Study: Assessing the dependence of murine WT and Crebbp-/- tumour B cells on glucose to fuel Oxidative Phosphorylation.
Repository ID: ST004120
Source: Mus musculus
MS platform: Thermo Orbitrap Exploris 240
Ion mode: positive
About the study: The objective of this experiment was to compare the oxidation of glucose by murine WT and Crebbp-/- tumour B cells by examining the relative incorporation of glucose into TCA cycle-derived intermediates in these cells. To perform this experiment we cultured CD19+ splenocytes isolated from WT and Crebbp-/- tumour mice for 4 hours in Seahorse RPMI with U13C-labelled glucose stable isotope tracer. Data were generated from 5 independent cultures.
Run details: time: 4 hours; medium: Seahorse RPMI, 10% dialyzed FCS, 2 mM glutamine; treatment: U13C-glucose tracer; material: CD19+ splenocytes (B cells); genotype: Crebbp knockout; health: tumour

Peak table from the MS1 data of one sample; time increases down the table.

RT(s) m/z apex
157 398.327 6.1e5
157 508.376 5.6e5
157 438.298 5.6e5
157 466.329 5.5e5
157 304.312 5.4e5
157 480.345 5.4e5
157 371.327 5.3e5
157 546.354 4.6e5
157 168.123 4.5e5
157 544.340 3.4e5
157 201.112 3.4e5
157 193.134 3.3e5
157 538.387 3.1e5
157 124.087 2.9e5
157 392.192 2.9e5
157 288.144 2.8e5
157 297.160 2.4e5
157 272.113 2.4e5
157 318.170 2.0e5
157 256.166 1.9e5
157 550.387 1.5e5
157 370.186 1.4e5
157 574.317 1.4e5
157 265.118 1.4e5
157 216.123 1.3e5
157 526.293 1.2e5
157 195.113 8.7e4
157 286.238 8.5e4
157 337.184 8.3e4
157 314.269 8.2e4
157 354.191 7.3e4
157 211.144 7.1e4
157 437.228 6.1e4
157 255.159 5.8e4
157 273.145 5.8e4
158 174.055 1.1e6
158 217.155 1.1e6
158 304.117 9.8e5
158 394.190 9.0e5
158 202.180 8.9e5
158 332.243 7.6e5
158 231.170 6.3e5
158 232.118 6.0e5
158 244.133 5.8e5
158 336.148 5.6e5
158 288.217 5.3e5
158 309.181 5.3e5
158 440.314 5.0e5
158 214.253 4.9e5
158 161.092 4.7e5
158 416.337 4.7e5
158 170.118 4.0e5
158 260.128 4.0e5
158 468.309 3.9e5
158 518.322 3.9e5
158 183.102 3.7e5
158 406.190 3.5e5
158 360.275 3.4e5
158 237.123 3.2e5
158 157.097 3.2e5
158 244.118 3.1e5
158 261.121 3.1e5
158 134.081 3.1e5
158 242.118 3.1e5
158 286.201 3.0e5
158 86.060 3.0e5
158 226.107 2.9e5
158 225.123 2.9e5
158 126.091 2.7e5
158 251.139 2.7e5
158 83.060 2.5e5
158 224.092 2.5e5
158 242.139 2.5e5
158 198.112 2.4e5
158 202.107 2.3e5
158 316.285 2.2e5
158 227.139 2.2e5
158 224.128 2.1e5
158 180.102 2.0e5
158 214.107 1.9e5
158 284.295 1.9e5
158 166.086 1.9e5
158 230.175 1.9e5
158 210.112 1.8e5
158 295.165 1.7e5
158 421.233 1.7e5
158 112.076 1.6e5
158 399.213 1.6e5
158 246.134 1.6e5
158 172.097 1.6e5
158 209.128 1.5e5
158 240.123 1.5e5
158 125.071 1.5e5
158 168.102 1.4e5
158 199.133 1.4e5
158 300.144 1.3e5
158 196.097 1.3e5
158 198.149 1.3e5
158 167.118 1.3e5
158 294.134 1.3e5
158 211.108 1.2e5
158 142.086 1.2e5
158 320.171 1.2e5
158 277.155 1.2e5
158 331.186 1.1e5
158 182.118 1.1e5
158 308.197 1.1e5
158 216.159 1.1e5
158 227.128 1.1e5
158 330.264 1.1e5
158 200.128 1.1e5
158 215.103 1.0e5
158 111.092 9.9e4
158 144.102 9.8e4
158 268.154 9.5e4
158 283.165 8.9e4
158 272.186 8.9e4
158 185.117 8.6e4
158 226.993 8.3e4
158 186.112 7.9e4
159 113.071 7.0e5
159 302.196 3.0e5
159 258.170 2.4e5
159 139.050 1.8e5
159 360.363 1.7e5
159 290.123 1.5e5
159 168.066 1.5e5
159 514.201 1.4e5
159 342.337 1.0e5
159 318.155 9.3e4
159 227.103 6.5e4
159 243.134 6.0e4
160 315.301 3.1e5
160 505.222 1.3e5
160 195.123 1.0e5
160 342.373 7.5e4
161 246.170 6.0e5
161 212.088 3.2e5
161 109.076 1.2e5
161 261.160 1.2e5
161 430.389 6.8e4
161 229.061 5.3e4
163 103.087 6.7e5
163 98.071 6.2e5
163 182.085 9.6e4
163 87.055 8.5e4
163 138.066 6.2e4
163 150.112 5.8e4
164 280.121 4.2e5
164 323.175 1.6e5
164 388.342 7.2e4
164 212.138 6.6e4
165 486.281 1.8e5
165 212.089 3.9e5
165 118.123 6.4e4
166 392.288 5.3e4
167 194.118 8.6e5
167 212.089 3.7e5
168 305.298 1.0e5
169 550.709 1.8e5
169 91.054 1.4e5
169 182.190 5.7e4
170 194.085 9.1e5
170 656.754 8.7e4
170 212.109 6.6e4
170 76.075 6.2e4
171 204.123 7.2e5
171 339.170 1.1e5
171 634.271 8.9e4
171 136.087 7.9e4
172 256.059 8.1e4
172 658.249 6.0e4
173 656.253 4.5e5
173 304.288 1.1e5
173 402.358 7.6e4
173 212.139 7.2e4
173 76.075 6.2e4
173 166.975 5.7e4
173 570.458 5.5e4
174 445.667 1.4e5
174 213.185 7.1e4
174 146.081 5.5e4
175 98.071 8.2e5
175 304.291 1.1e5
175 212.052 7.0e4
176 180.066 2.7e5
176 213.101 1.5e5
176 657.256 1.1e5
177 242.100 1.5e5
177 305.299 7.3e4
177 453.188 7.1e4
177 616.288 5.7e4
177 536.141 5.3e4
178 467.147 5.6e4
179 239.201 6.1e4
179 446.169 2.0e5
179 461.139 9.3e4
180 194.085 9.7e5
180 150.112 9.1e4
180 223.169 6.7e4
182 447.161 1.2e5
182 340.123 8.3e4
182 426.182 5.4e4
184 122.097 6.2e5
184 197.154 6.0e4
185 339.621 2.8e5
185 97.040 7.3e4
185 212.033 7.0e4
186 118.086 5.0e5
186 406.203 5.8e4
187 212.139 6.6e4
188 268.104 5.4e5
188 479.192 2.9e5
188 273.121 2.3e5
188 162.076 1.2e5
189 157.170 1.0e5
189 189.123 7.6e4
189 251.201 6.0e4
190 484.209 1.1e5
190 240.123 5.4e4
190 171.076 5.4e4
191 212.099 9.8e5
192 401.102 5.6e4
193 212.088 4.0e5
193 174.112 5.7e4
194 85.076 9.7e5
194 103.087 7.0e5
194 98.071 3.3e5
194 124.087 1.7e5
194 101.071 1.6e5
194 87.055 6.5e4
195 179.126 5.3e4
196 164.143 6.7e5
198 213.101 1.3e5
199 271.274 7.3e4
200 136.062 1.8e5
201 210.134 3.5e5
201 212.137 7.9e4
203 425.363 8.4e4
203 645.127 6.1e4
204 218.139 1.0e6
204 114.055 1.3e5
205 132.066 1.4e5
206 212.089 4.0e5
206 263.075 1.2e5
206 316.069 7.8e4
206 237.185 6.5e4
206 255.110 6.3e4
207 175.108 7.0e4
207 114.066 3.3e5
207 258.120 1.8e5
208 85.076 9.3e5
208 103.087 7.4e5
208 98.071 4.5e5
208 101.071 2.1e5
208 124.087 1.4e5
208 325.154 1.1e5
208 205.072 7.8e4
208 220.073 5.7e4
208 140.082 5.5e4
209 164.143 6.6e5
209 223.083 1.4e5
209 259.123 7.2e4
210 212.109 5.7e4
211 166.072 1.0e5
211 192.105 6.4e4
212 212.099 7.8e5
212 308.306 6.1e4
214 193.095 6.3e4
215 527.157 5.5e4
216 215.094 1.9e5
216 405.190 6.2e4
217 194.085 9.5e5
217 627.116 8.9e4
217 400.161 6.0e4
218 167.090 7.6e5
218 149.060 1.1e5
218 536.141 5.6e4
219 120.081 9.7e5
219 377.174 3.5e5
219 189.073 2.7e5
219 242.158 6.5e4
219 437.170 6.4e4
220 548.297 1.4e5
220 229.155 5.5e4
221 103.087 8.2e5
221 124.087 7.9e5
221 212.088 3.9e5
221 212.090 3.6e5
221 101.071 1.9e5
221 226.082 7.8e4
221 194.085 8.9e5
221 434.039 7.8e4
221 416.028 6.0e4
222 164.143 6.6e5
222 404.185 1.8e5
223 253.264 3.6e5
223 329.005 9.1e4
227 319.055 8.4e4
227 254.267 6.6e4
227 530.143 6.0e4
229 118.086 5.6e5
229 204.128 7.1e4
229 212.139 5.3e4
230 298.115 6.9e4
233 215.094 1.9e5
234 564.214 8.9e4
235 367.103 5.4e4
235 132.102 5.1e5
235 272.222 5.9e4
236 239.099 9.6e4
236 362.086 6.6e4
237 118.086 7.8e5
237 164.143 6.9e5
237 458.671 1.3e5
237 511.108 9.4e4
237 159.028 9.1e4
237 494.158 6.5e4
237 241.113 5.5e4
238 573.174 1.1e5
238 570.458 7.0e4
239 262.091 1.5e5
239 90.055 6.1e4
239 488.150 5.8e4
239 353.126 5.5e4
239 578.221 5.3e4
240 688.293 2.3e5
240 179.064 5.3e4
241 409.212 5.1e5
241 212.090 4.1e5
241 215.094 1.8e5
241 350.186 6.6e4
241 358.164 5.5e4
242 472.176 9.4e5
242 710.275 3.8e5
242 432.183 1.7e5
242 240.103 1.6e5
242 661.282 1.4e5
242 182.085 1.2e5
242 263.084 8.8e4
242 685.259 6.0e4
242 468.390 5.4e4
243 499.187 4.2e5
243 240.106 1.6e5
243 715.304 1.2e5
243 737.286 1.1e5
243 591.225 7.9e4
243 227.200 7.3e4
243 199.169 6.5e4
244 150.128 4.9e5
244 204.127 1.7e5
244 466.197 7.5e4
245 147.092 9.7e5
245 683.264 3.9e5
245 277.062 2.7e5
245 239.100 2.3e5
245 239.114 1.9e5
245 453.193 1.1e5
245 283.070 1.1e5
245 204.118 1.0e5
245 312.159 6.6e4
245 471.214 5.7e4
245 128.107 5.5e4
245 100.078 5.5e4
246 161.092 6.1e4
247 122.097 6.6e5
247 239.096 7.4e4
248 150.128 5.1e5
248 233.115 1.2e5
248 577.720 9.8e4
248 444.203 9.2e4
248 144.102 8.4e4
248 370.201 5.6e5
248 112.051 4.8e5
249 228.098 1.4e5
249 439.186 1.1e5
251 225.185 7.4e4
252 76.076 1.1e5
253 262.165 1.4e5
253 130.050 1.4e5
253 339.170 7.7e4
254 194.085 1.1e6
254 212.103 3.3e5
255 243.134 5.9e4
255 132.098 5.9e4
256 222.107 1.6e5
256 212.108 7.2e4
256 204.131 5.4e4
257 212.138 7.7e4
258 215.094 2.1e5
258 344.193 7.1e4
258 104.107 5.8e4
259 212.089 4.5e5
260 283.263 7.0e4
260 267.174 6.8e4
260 401.195 5.9e4
261 212.089 3.9e5
261 149.023 6.2e4
261 125.071 5.4e4
262 103.087 5.1e5
